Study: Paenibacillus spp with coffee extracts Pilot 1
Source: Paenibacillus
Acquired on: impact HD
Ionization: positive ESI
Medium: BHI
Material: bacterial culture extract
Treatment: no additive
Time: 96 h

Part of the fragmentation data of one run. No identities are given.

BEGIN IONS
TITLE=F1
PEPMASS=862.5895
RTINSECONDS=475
157.0945 6
215.1431 3
779.5276 4
779.8624 4
799.2097 4
804.5416 4
813.5526 9
813.8895 12
814.2255 9
814.5607 3
833.2366 4
833.5727 3
842.9052 3
843.2403 3
843.5770 3
859.1062 7
859.6042 4
862.5872 100
END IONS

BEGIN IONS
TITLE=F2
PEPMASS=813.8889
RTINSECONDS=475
648.1102 4
648.4473 5
755.5144 3
755.8503 3
760.1860 6
760.5167 4
764.8593 3
765.1873 4
765.5224 3
773.0159 3
773.2663 3
773.5175 3
789.5367 5
789.8705 6
790.2119 3
794.2070 4
794.5414 6
813.8896 100
END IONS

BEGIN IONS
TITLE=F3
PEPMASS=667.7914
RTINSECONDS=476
647.4360 2
647.7697 2
648.1090 27
648.4431 25
648.7778 15
649.1133 6
649.4471 2
667.7912 100
END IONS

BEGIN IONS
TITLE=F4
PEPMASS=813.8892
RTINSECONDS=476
648.1108 4
648.4434 4
667.4529 2
731.1608 2
755.5136 2
760.1808 3
764.8552 2
765.1943 4
765.5179 2
773.2663 2
776.7721 3
784.5369 2
789.5329 5
789.8727 4
790.2018 3
794.2060 2
794.5374 2
813.8882 100
END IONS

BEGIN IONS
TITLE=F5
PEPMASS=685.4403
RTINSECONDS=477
519.2587 4
648.4404 4
662.7870 6
663.1214 6
663.4469 4
666.7861 3
667.1189 3
667.4572 21
667.7914 17
668.1231 9
668.4565 3
681.7925 5
682.1319 32
682.4664 44
682.8015 30
683.1332 15
683.4683 3
685.4393 100
END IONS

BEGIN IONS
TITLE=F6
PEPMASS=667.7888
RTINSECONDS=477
647.7680 1
648.1058 24
648.4398 22
648.7741 11
649.1099 5
649.4396 1
667.7878 100
END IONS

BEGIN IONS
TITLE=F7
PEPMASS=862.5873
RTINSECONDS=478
157.0927 9
648.4424 3
798.8805 5
799.2098 5
799.5471 5
804.2065 3
804.5461 4
813.5510 13
813.8849 11
814.2185 6
814.5545 5
832.8995 6
833.2335 5
833.5653 5
858.6006 5
859.1000 8
859.6037 5
862.5839 100
END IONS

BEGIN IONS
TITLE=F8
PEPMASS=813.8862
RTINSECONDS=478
648.1110 3
648.4413 5
648.7742 2
667.7857 2
755.1732 2
760.1776 3
760.5169 3
764.8536 2
765.1869 3
777.0228 2
784.5366 2
789.5257 5
789.8674 6
790.2013 3
794.5349 2
798.5337 2
798.7788 2
813.8848 100
END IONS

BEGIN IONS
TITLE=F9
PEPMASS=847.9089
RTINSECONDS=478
648.4424 3
648.7733 3
685.4351 7
686.4410 3
789.5259 4
789.8668 5
790.2020 3
794.1966 4
794.5436 4
794.8730 3
798.8737 6
799.2090 5
799.5398 5
828.2296 6
828.5632 6
828.8992 5
829.2258 3
847.9086 100
END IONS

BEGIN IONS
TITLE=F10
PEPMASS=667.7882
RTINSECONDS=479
648.1058 18
648.4401 15
648.7747 8
649.1099 4
649.4430 1
667.7881 100
END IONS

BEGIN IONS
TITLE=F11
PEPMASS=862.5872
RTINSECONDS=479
157.0929 10
206.1162 4
215.1413 4
798.8721 4
799.2142 6
799.5393 5
804.2104 4
804.5386 4
813.5510 9
813.8873 14
814.2197 9
832.9008 6
833.2356 8
833.5589 6
858.5970 5
859.1030 12
859.6064 7
862.5845 100
END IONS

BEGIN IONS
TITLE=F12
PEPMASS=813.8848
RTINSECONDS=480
648.1091 3
648.4429 4
648.7780 2
667.4524 3
667.7839 2
750.5114 3
760.1777 3
760.5133 4
764.8564 3
765.1849 4
765.5203 4
776.7621 4
784.5314 3
789.5343 5
789.8677 6
790.2006 4
794.5402 2
813.8851 100
END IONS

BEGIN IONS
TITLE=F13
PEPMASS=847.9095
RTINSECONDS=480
648.4409 3
685.4358 6
765.1897 3
789.5206 3
789.8619 4
790.2037 3
794.1995 3
794.5398 2
798.8734 4
799.2109 6
799.5416 4
799.8785 3
823.5490 2
828.2285 4
828.5634 5
828.8953 4
844.5811 3
847.9083 100
END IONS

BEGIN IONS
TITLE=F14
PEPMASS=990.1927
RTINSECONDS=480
848.2457 2
864.5996 6
865.1022 6
865.6025 3
911.2833 3
911.6162 3
911.9489 2
930.2994 5
930.6305 9
930.9617 7
931.2964 4
945.6395 2
960.6705 32
961.1719 30
961.6752 13
962.1766 4
988.6821 17
990.1926 100
END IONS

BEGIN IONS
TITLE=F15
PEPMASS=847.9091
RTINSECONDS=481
648.4390 2
685.4326 5
686.4433 2
765.5121 3
789.5309 4
789.8688 5
790.2006 3
794.5331 3
798.8693 4
799.2103 5
799.5402 4
799.8802 3
802.5325 3
818.8915 3
828.2289 4
828.5623 5
828.8912 3
847.9098 100
END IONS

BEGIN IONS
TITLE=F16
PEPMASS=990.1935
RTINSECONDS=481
864.5980 5
865.1045 6
865.6053 4
866.1039 2
881.9336 3
911.6172 3
930.2938 4
930.6300 10
930.9647 7
931.2959 5
945.3079 3
945.6389 2
960.6666 22
961.1722 20
961.6732 10
962.1738 5
988.6822 15
990.1929 100
END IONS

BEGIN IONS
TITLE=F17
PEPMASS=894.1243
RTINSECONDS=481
813.5467 4
832.9000 7
833.2350 10
833.5684 8
833.9015 4
847.5750 8
847.9087 8
848.2383 6
862.9156 5
863.2571 4
864.6027 46
865.1024 42
865.6059 17
866.1062 6
867.2587 3
867.5897 5
867.9243 4
894.1237 100
END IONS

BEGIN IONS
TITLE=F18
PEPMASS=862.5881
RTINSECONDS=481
157.0938 17
206.1152 5
798.8771 7
799.2092 10
799.5420 8
804.2088 5
804.5392 6
813.5519 12
813.8871 13
814.2183 10
814.5554 7
832.8997 10
833.2344 15
833.5677 10
858.5990 8
859.1042 19
859.6057 9
862.5837 100
END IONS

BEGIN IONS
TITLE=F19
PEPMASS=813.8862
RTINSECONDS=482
648.4427 3
667.4539 5
667.7891 3
668.1195 4
751.4985 3
754.8351 3
760.1767 5
760.5146 5
760.8459 4
764.8500 4
765.1788 6
765.5173 5
784.5363 4
784.8644 4
789.5308 6
789.8666 8
790.2014 6
813.8865 100
END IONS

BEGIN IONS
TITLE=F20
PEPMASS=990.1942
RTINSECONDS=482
847.9108 2
864.6006 5
865.1052 4
865.6013 2
930.2955 6
930.6332 10
930.9668 8
931.2993 3
931.6293 2
945.3094 2
960.6707 17
961.1712 14
961.6760 7
962.1755 2
964.6489 2
964.9893 2
988.6844 12
990.1934 100
END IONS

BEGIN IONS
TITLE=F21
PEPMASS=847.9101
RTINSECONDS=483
685.4380 4
686.4392 3
765.5270 2
789.5264 2
789.8712 4
790.2010 3
794.2050 2
798.8739 5
799.2107 6
799.5420 4
799.8901 2
818.8934 3
823.5533 2
828.2231 2
828.5610 2
828.8962 3
844.5782 2
847.9103 100
END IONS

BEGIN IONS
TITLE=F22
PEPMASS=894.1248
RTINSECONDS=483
813.8864 3
832.8992 8
833.2330 10
833.5715 6
833.9022 5
847.5753 5
847.9086 7
848.2438 4
862.9164 3
863.2571 3
864.6013 28
865.1049 30
865.6075 11
866.1099 3
867.2534 3
867.5919 4
867.9278 3
894.1249 100
END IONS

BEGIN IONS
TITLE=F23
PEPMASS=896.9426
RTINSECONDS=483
847.5737 5
847.9110 8
848.2435 6
864.6028 32
865.1042 31
865.6053 17
866.1049 7
893.6237 95
894.1250 100
894.6274 55
895.1263 25
896.9440 30
END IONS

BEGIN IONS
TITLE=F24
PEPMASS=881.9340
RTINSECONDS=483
667.4517 4
798.8726 4
799.2120 8
799.5484 5
818.5566 4
828.2293 3
828.5623 5
828.8963 4
832.8989 9
833.2335 14
833.5670 10
833.9058 6
862.2509 13
862.5845 15
862.9203 11
863.2596 4
878.5917 4
881.9333 100
END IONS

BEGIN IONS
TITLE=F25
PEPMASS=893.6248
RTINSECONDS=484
832.9016 8
833.2354 11
833.5704 8
833.9034 6
847.5768 4
847.9091 5
848.2435 4
848.5778 2
862.5854 3
862.9220 3
864.6031 18
865.1044 14
865.6089 6
866.9241 3
867.2566 7
867.5919 6
867.9221 3
893.6252 100
END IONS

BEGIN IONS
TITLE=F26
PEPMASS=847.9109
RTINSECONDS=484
667.4550 3
667.7931 4
685.4387 5
686.4438 2
789.8676 2
790.2012 4
794.2087 2
798.8787 5
799.2108 8
799.5451 6
818.2243 3
818.5592 4
818.8912 3
819.2218 2
823.5558 2
828.5536 2
844.5515 3
847.9109 100
END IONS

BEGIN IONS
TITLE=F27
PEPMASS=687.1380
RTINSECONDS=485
666.7877 4
667.1197 5
667.4554 57
667.7903 54
668.1246 24
668.4587 13
668.7934 5
685.4394 88
687.1387 100
END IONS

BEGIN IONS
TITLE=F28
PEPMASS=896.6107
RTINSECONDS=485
847.9098 5
848.2456 6
864.6034 16
865.1060 17
865.6086 8
893.6240 91
894.1264 100
894.6284 62
896.6105 32
END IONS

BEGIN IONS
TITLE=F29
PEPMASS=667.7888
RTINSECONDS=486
409.2584 1
648.1080 2
648.4398 1
648.7714 1
667.7886 100
END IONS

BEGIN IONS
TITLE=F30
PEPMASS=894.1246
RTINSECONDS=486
157.0930 2
832.9013 7
833.2369 10
833.5692 7
833.9021 4
834.2361 2
847.5753 3
847.9113 3
848.2470 3
848.5771 2
864.6022 7
865.1010 7
865.6022 3
866.9215 2
867.2552 3
867.5869 4
867.9252 3
894.1241 100
END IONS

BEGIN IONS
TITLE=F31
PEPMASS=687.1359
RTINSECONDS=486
666.7835 3
667.1156 3
667.4540 47
667.7877 41
668.1226 22
668.4551 10
668.7901 3
685.4373 65
687.1365 100
END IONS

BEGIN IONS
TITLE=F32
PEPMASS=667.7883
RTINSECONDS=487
117.0568 1
409.2576 1
648.1074 1
648.4410 1
667.7880 100
END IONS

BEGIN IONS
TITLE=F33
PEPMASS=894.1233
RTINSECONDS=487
157.0934 2
832.8984 7
833.2327 8
833.5672 7
833.9030 3
834.2350 2
838.5631 1
847.5718 2
847.9088 3
848.2458 2
864.6024 4
865.1025 3
865.6023 1
867.2532 3
867.5883 4
867.9238 3
868.2579 1
894.1231 100
END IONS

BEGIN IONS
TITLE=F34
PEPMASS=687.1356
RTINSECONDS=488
667.4540 38
667.7865 30
668.1218 16
668.4554 7
668.7911 3
685.4365 52
687.1352 100
END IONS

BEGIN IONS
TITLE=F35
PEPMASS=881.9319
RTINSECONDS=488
667.7826 3
798.8757 3
799.2034 4
799.5421 3
818.2204 3
818.5533 3
823.8878 3
824.5551 2
832.8974 8
833.2331 10
833.5621 9
833.8995 4
852.2455 3
852.5792 4
852.9094 5
853.2410 3
862.5825 2
881.9315 100
END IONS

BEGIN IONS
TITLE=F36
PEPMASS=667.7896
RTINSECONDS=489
117.0571 1
389.2433 1
438.2838 1
467.3026 1
667.7895 100
END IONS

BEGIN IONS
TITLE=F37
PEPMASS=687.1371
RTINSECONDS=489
667.4560 35
667.7890 30
668.1237 15
668.4590 7
668.7921 3
685.4382 54
687.1370 100
END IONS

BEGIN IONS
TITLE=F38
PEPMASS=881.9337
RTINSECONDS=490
667.4582 4
667.7886 5
799.2145 4
818.5558 5
818.8863 3
823.5628 3
823.8910 3
824.2244 4
832.9019 7
833.2347 12
833.5698 9
833.8986 4
852.2511 3
852.5811 4
852.9171 3
853.2573 2
862.2546 2
881.9335 100
END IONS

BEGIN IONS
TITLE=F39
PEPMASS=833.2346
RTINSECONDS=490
667.4497 5
667.7915 5
668.1227 4
685.4375 8
686.4402 4
686.7970 4
750.8458 3
779.8632 4
784.1986 4
784.8684 4
791.2777 4
791.5245 4
809.2134 3
809.5520 4
813.5479 5
813.7853 3
813.8897 4
833.2343 100
END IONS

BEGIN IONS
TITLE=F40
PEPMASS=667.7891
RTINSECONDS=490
117.0561 1
389.2435 1
447.2868 1
667.7890 100
END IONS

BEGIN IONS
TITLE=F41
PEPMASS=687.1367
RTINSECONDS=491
667.4540 26
667.7898 24
668.1242 11
668.4582 6
685.4374 86
687.1363 100
END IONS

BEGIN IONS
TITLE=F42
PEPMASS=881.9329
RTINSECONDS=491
667.4534 4
687.1408 4
799.2146 3
818.5568 5
818.8959 4
823.5531 5
823.8915 3
824.2278 3
832.9026 11
833.2316 15
833.5679 10
833.9030 3
838.5616 3
852.2440 5
852.5798 5
852.9078 6
853.2560 3
881.9322 100
END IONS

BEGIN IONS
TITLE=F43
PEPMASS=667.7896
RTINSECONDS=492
389.2415 1
447.2865 1
667.7888 100
END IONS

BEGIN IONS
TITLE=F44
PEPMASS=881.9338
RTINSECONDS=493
217.0838 3
667.4560 4
667.7938 4
818.2207 5
818.5571 6
818.8937 5
819.2271 3
823.5567 3
823.8900 4
824.2242 4
832.9003 9
833.2344 14
833.5728 11
833.8993 3
852.2463 4
852.5840 8
852.9177 7
881.9341 100
END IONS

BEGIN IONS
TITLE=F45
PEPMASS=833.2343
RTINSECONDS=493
667.4511 5
667.7869 5
668.1235 5
685.4388 53
686.4419 22
686.7995 4
687.1358 4
687.4525 4
769.8633 4
779.8659 3
784.1984 4
784.5355 3
791.2747 5
791.5283 3
808.8814 5
809.2201 6
813.5441 5
833.2347 100
END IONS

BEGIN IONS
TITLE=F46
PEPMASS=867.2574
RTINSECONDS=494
685.4350 2
686.8036 3
808.8771 3
809.2197 4
809.8917 3
818.2192 4
818.5582 5
827.8091 3
837.9098 3
838.2347 3
847.5773 5
847.9081 5
848.2506 3
864.6025 13
864.8241 2
865.1045 15
865.6084 17
867.2584 100
END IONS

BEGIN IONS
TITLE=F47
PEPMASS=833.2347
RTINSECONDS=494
667.4528 4
667.7870 6
685.4378 64
686.4429 30
686.8014 4
687.1358 5
687.4476 7
784.2015 4
784.5342 5
791.0279 5
791.2790 7
791.5244 4
791.7806 5
808.8894 4
809.2154 4
809.5418 5
830.5391 4
833.2339 100
END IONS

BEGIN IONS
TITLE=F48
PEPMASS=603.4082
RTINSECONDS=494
104.9542 1
157.0959 2
172.9502 1
177.0899 1
186.9727 3
228.9638 1
371.2374 1
437.1842 1
519.2599 10
520.2615 4
585.5367 1
589.3793 1
589.7237 1
600.0768 1
601.4542 1
601.5178 1
601.5615 2
603.4069 100
END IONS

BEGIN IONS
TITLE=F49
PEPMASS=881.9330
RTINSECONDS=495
667.7905 5
687.1366 6
687.4736 5
818.2254 8
818.5586 11
818.8961 10
823.5460 5
823.8937 6
824.2343 4
832.8943 9
833.2350 15
833.5679 10
833.8989 5
852.2418 8
852.5845 10
852.9120 10
853.2441 7
881.9324 100
END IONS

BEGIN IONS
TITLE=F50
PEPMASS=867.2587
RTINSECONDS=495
667.4586 3
685.4392 4
686.8017 4
687.1390 3
808.8848 3
809.2134 5
818.2285 4
818.5599 7
818.8900 5
827.5566 3
837.9073 3
838.2336 3
847.5756 3
847.9086 4
864.6024 9
865.1050 10
865.6099 18
867.2579 100
END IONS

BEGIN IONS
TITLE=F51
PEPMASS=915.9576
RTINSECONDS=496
186.9704 6
254.9646 7
832.8928 4
833.2359 6
833.5685 5
852.2393 5
852.5862 9
852.9129 6
853.2468 5
866.9236 10
867.2604 19
867.5927 12
867.9297 8
886.2762 5
886.6013 6
886.9395 5
887.2717 5
915.9583 100
END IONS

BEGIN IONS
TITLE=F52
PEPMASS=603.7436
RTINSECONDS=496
104.9564 1
115.0389 1
157.0917 2
186.9705 1
268.9836 2
429.2659 1
519.2585 13
520.2625 2
521.2805 2
589.7269 1
590.0596 1
601.5507 2
603.7430 100
END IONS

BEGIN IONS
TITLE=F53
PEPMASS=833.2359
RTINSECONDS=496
685.4384 100
686.4423 44
686.7988 7
687.1367 4
687.4445 8
779.8647 7
780.1967 5
784.5333 5
784.8723 5
791.2778 10
791.5318 7
791.7769 5
803.5545 4
808.8853 6
809.2131 6
833.2351 85
END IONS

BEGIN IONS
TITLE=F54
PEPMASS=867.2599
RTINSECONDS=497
667.7867 2
685.4407 3
686.8098 3
687.4694 2
809.5500 3
813.5490 3
818.2252 5
818.5630 8
818.8970 4
819.2283 3
828.0600 2
837.5677 2
838.2421 3
847.5763 3
864.6003 7
865.1027 7
865.6090 17
867.2591 100
END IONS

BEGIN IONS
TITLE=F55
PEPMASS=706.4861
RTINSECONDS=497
495.2630 3
551.3284 8
607.3922 6
608.3931 3
663.4578 9
686.1356 5
686.4693 7
686.8038 51
687.1392 49
687.4725 29
687.8064 12
688.1377 5
703.4694 7
703.7188 6
703.9696 9
704.2184 6
704.4640 4
706.4866 100
END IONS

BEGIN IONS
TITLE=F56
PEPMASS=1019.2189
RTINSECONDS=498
893.6251 2
894.1257 2
900.9484 2
901.2809 2
901.6174 3
915.9573 2
916.2977 3
935.2983 2
935.6431 2
964.3170 6
964.6597 7
964.9936 5
965.3259 2
989.6953 8
990.1978 8
990.7011 3
1017.7075 12
1019.2192 100
END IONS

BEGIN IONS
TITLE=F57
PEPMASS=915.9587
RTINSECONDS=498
157.0935 5
172.9535 5
186.9724 6
254.9650 14
685.4416 5
833.2407 5
852.2507 9
852.5809 9
852.9203 11
866.9210 11
867.2584 21
867.5951 18
867.9274 8
886.2745 4
886.6103 6
886.9409 8
887.2858 4
915.9583 100
END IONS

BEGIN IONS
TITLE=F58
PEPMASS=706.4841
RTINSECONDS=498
495.2618 4
551.3252 6
607.3890 6
663.4553 6
686.1306 4
686.4636 4
686.8018 47
687.1360 38
687.4720 20
687.8058 10
688.1393 4
702.8198 3
703.4661 4
703.7190 4
703.9662 6
704.2184 5
704.4673 3
706.4835 100
END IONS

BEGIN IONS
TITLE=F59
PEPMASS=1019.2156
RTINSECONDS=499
117.0578 2
901.2792 2
901.6227 2
915.6238 1
915.9570 1
916.3032 2
923.1458 2
964.3185 4
964.6533 5
964.9948 4
965.3212 3
965.6541 2
989.6871 4
990.1915 3
998.6749 2
999.0127 2
1017.7073 7
1019.2151 100
END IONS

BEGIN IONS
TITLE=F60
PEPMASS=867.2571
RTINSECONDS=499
685.4355 5
686.4438 3
687.1316 4
687.4706 4
784.5309 3
803.5483 3
809.2090 4
813.8784 3
818.2204 4
818.5570 8
818.8893 3
828.0502 4
837.5765 3
837.9006 5
864.5890 8
865.0950 6
865.6062 21
867.2576 100
END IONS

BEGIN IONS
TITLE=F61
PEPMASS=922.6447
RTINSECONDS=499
157.0929 2
686.8000 2
866.9225 14
867.2548 18
867.5888 14
867.9259 8
868.2583 2
893.6213 6
894.1254 5
894.6248 2
900.9451 7
901.2795 10
901.6118 9
901.9507 4
920.2925 7
920.6260 11
920.9623 10
922.6434 100
END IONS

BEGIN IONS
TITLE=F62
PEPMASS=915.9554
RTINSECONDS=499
172.9531 8
186.9701 15
254.9645 15
685.4377 7
686.8026 7
852.2456 10
852.5825 15
852.9225 7
853.2480 5
866.9191 13
867.2577 15
867.5941 15
867.9248 8
886.2731 8
886.6069 10
886.9395 7
887.2805 7
915.9556 100
END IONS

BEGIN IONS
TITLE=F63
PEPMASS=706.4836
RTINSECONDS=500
495.2622 2
551.3264 4
607.3890 4
608.3968 2
663.4556 5
686.1299 2
686.4622 2
686.8010 35
687.1364 31
687.4715 17
687.8069 8
688.1356 2
703.4645 2
703.7243 2
703.9700 2
704.2177 3
704.4633 2
706.4833 100
END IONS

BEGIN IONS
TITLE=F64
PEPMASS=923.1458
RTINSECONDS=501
685.4376 2
866.9197 11
867.2569 13
867.5914 12
867.9254 5
893.6242 4
894.1264 3
900.9468 6
901.2774 11
901.6108 8
901.9478 5
902.2891 3
920.2904 8
920.6273 12
920.9592 8
921.2927 5
921.6316 5
923.1452 100
END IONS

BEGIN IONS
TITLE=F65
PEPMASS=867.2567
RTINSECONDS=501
491.3156 3
685.4363 8
686.4422 3
686.8011 4
687.1362 5
813.5490 4
818.2205 6
818.5682 7
818.9007 5
819.2222 4
827.8044 3
837.5672 3
837.9094 4
843.2350 4
864.5966 9
865.0996 11
865.6061 23
867.2569 100
END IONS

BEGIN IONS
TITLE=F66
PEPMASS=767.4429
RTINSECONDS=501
102.0905 5
685.4368 100
686.4407 54
686.7998 9
687.1368 10
687.4576 14
706.1490 10
706.4823 12
706.8157 6
764.8518 16
765.1866 19
765.5184 16
765.7604 6
765.8546 9
END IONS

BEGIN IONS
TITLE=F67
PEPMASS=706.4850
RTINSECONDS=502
495.2646 2
551.3262 4
607.3918 4
608.3972 1
663.4543 5
664.4597 2
686.4630 2
686.8022 31
687.1376 30
687.4714 15
687.8066 7
688.1403 3
702.8201 1
703.4673 2
703.7197 1
703.9670 2
706.4852 100
END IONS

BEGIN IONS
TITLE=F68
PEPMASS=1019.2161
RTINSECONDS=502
117.0567 1
186.0994 2
900.9426 1
901.2806 2
901.6229 1
901.9522 1
916.2825 1
935.3134 1
949.6478 1
964.3192 2
964.6570 3
964.9900 2
965.3289 1
965.6636 1
990.1900 1
998.6771 1
1017.6996 3
1019.2152 100
END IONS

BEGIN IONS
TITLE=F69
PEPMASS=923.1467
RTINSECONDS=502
157.0941 2
685.4356 3
866.9201 7
867.2571 8
867.5884 5
867.9265 3
868.2619 2
900.9481 4
901.2820 10
901.6152 8
901.9531 4
902.2822 2
920.2937 8
920.6281 12
920.9631 8
921.2963 7
921.6317 4
923.1467 100
END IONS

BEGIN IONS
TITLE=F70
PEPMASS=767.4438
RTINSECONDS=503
102.0911 5
685.4384 100
686.4414 50
686.8044 6
687.1373 9
687.4546 11
706.1508 10
706.4843 12
706.8194 7
764.8527 14
765.1896 15
765.5189 14
765.8559 4
END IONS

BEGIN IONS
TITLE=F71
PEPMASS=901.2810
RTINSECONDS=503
172.9535 7
240.9478 8
685.4420 6
686.7996 4
687.1360 3
818.2302 5
818.5610 3
837.5775 4
837.9051 3
843.2359 3
847.9104 3
852.2472 6
852.5819 8
852.9171 6
853.2482 3
871.9321 3
872.5801 2
901.2814 100
END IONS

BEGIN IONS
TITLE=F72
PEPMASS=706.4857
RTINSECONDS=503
495.2653 2
551.3283 3
552.3298 1
607.3928 3
608.3906 1
663.4545 4
664.4594 1
686.8019 29
687.1389 27
687.4723 14
687.8067 6
688.1402 2
703.7203 1
703.9675 2
706.4856 100
END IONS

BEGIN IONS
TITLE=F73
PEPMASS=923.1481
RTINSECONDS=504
157.0945 3
685.4389 2
866.9216 6
867.2576 6
867.5925 6
867.9252 2
871.5912 1
900.9476 5
901.2823 7
901.6194 6
901.9502 4
902.2860 1
920.2952 7
920.6313 12
920.9632 10
921.2964 5
921.6330 3
923.1473 100
END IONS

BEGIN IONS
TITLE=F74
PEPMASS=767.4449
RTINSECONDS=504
102.0905 5
685.4396 100
686.4418 49
686.8014 9
687.1378 13
687.4514 13
706.1503 14
706.4833 15
706.8200 10
707.1506 5
764.8543 15
765.1880 16
765.5229 14
765.8564 8
END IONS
